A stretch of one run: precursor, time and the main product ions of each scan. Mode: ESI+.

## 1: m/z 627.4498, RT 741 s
masses <- c(625.484, 625.382, 624.452, 566.256, 520.594, 464.516, 350.202, 349.198, 348.191, 347.189, 283.315, 241.275, 226.953, 150.128)
heights <- c(305, 234, 237, 185, 289, 178, 289, 1000, 172, 172, 178, 198, 269, 205)

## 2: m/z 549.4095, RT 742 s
masses <- c(547.696, 547.566, 547.444, 546.421, 520.669, 481.350, 403.312, 289.287, 279.247, 243.985, 226.990, 223.175, 158.993, 150.156)
heights <- c(1000, 721, 469, 456, 442, 850, 462, 435, 340, 626, 898, 354, 741, 578)

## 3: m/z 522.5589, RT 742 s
masses <- c(520.676, 520.582, 520.421, 519.365, 519.036, 512.781, 481.356, 459.060, 455.391, 371.223, 281.192, 251.211, 176.182, 172.951)
heights <- c(592, 903, 689, 447, 592, 495, 553, 514, 1000, 476, 495, 466, 505, 621)

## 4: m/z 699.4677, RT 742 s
masses <- c(697.654, 696.763, 629.633, 611.541, 571.522, 570.522, 566.996, 498.996, 430.995, 362.987, 226.995, 219.139, 179.097, 158.992)
heights <- c(190, 207, 175, 302, 203, 155, 213, 256, 601, 179, 1000, 151, 209, 366)

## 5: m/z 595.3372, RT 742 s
masses <- c(593.357, 592.598, 563.457, 562.979, 525.388, 492.559, 421.420, 393.014, 362.998, 318.285, 309.164, 226.988, 134.120, 127.058)
heights <- c(477, 623, 400, 385, 1000, 392, 446, 392, 546, 523, 392, 385, 408, 423)

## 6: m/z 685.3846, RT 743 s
masses <- c(683.662, 683.628, 683.553, 682.602, 606.398, 537.336, 499.074, 487.430, 477.496, 359.442, 355.293, 350.419, 266.014, 226.992)
heights <- c(218, 391, 1000, 180, 150, 168, 129, 145, 140, 129, 129, 160, 206, 175)

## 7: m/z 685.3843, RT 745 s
masses <- c(683.519, 683.435, 621.287, 586.220, 549.445, 420.280, 404.197, 363.178, 362.920, 312.979, 267.123, 226.954, 150.127, 136.118)
heights <- c(215, 1000, 115, 115, 133, 115, 256, 121, 117, 113, 117, 141, 252, 137)

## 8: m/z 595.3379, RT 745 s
masses <- c(593.517, 593.466, 593.408, 551.583, 525.284, 511.366, 342.237, 269.208, 254.251, 252.976, 226.954, 204.097, 150.132, 134.105)
heights <- c(713, 750, 630, 528, 1000, 519, 519, 565, 907, 556, 852, 509, 509, 509)

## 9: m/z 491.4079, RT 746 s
masses <- c(489.481, 489.430, 489.333, 489.233, 488.477, 465.986, 453.786, 271.325, 270.312, 270.283, 242.300, 218.932, 216.930, 158.961)
heights <- c(586, 560, 621, 474, 1000, 422, 422, 543, 621, 431, 853, 483, 422, 491)

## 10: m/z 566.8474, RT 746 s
masses <- c(564.336, 522.540, 520.587, 431.916, 430.918, 364.943, 363.931, 362.927, 294.939, 282.316, 226.952, 197.989, 158.965, 90.976)
heights <- c(167, 183, 169, 167, 459, 162, 188, 619, 179, 177, 1000, 139, 539, 141)

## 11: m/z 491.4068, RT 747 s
masses <- c(489.501, 489.318, 472.865, 453.780, 434.270, 349.188, 270.314, 266.087, 242.285, 230.926, 226.952, 177.089, 158.963, 124.124)
heights <- c(256, 474, 251, 349, 223, 228, 656, 237, 1000, 251, 349, 237, 232, 251)

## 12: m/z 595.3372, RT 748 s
masses <- c(593.379, 592.443, 553.440, 529.318, 526.285, 525.284, 362.932, 341.237, 329.123, 320.261, 273.173, 226.957, 215.087, 185.118)
heights <- c(694, 694, 1000, 941, 635, 671, 918, 671, 635, 671, 647, 671, 659, 600)

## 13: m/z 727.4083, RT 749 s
masses <- c(725.515, 686.419, 685.430, 674.600, 627.205, 612.942, 433.294, 385.191, 352.903, 317.957, 226.948, 175.129, 158.965, 120.985)
heights <- c(203, 620, 1000, 164, 171, 174, 187, 180, 230, 161, 367, 161, 171, 174)

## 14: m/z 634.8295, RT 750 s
masses <- c(632.934, 632.531, 632.489, 631.528, 631.481, 569.312, 432.908, 430.913, 363.939, 362.925, 359.896, 332.261, 226.953, 158.963)
heights <- c(112, 210, 218, 197, 360, 148, 97, 588, 100, 519, 95, 100, 1000, 268)

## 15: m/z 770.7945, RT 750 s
masses <- c(634.867, 616.507, 587.783, 568.888, 567.891, 566.890, 498.899, 495.561, 442.327, 430.912, 362.926, 226.952, 158.965, 108.080)
heights <- c(351, 105, 101, 113, 135, 565, 317, 154, 111, 351, 381, 1000, 403, 103)

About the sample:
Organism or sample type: Cyanobacteria
Mass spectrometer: maXis
Preparation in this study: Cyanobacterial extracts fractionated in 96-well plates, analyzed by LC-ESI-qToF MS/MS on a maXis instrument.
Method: LC-ESI-qToF MS/MS, maXis
Project: Cyanobacteria
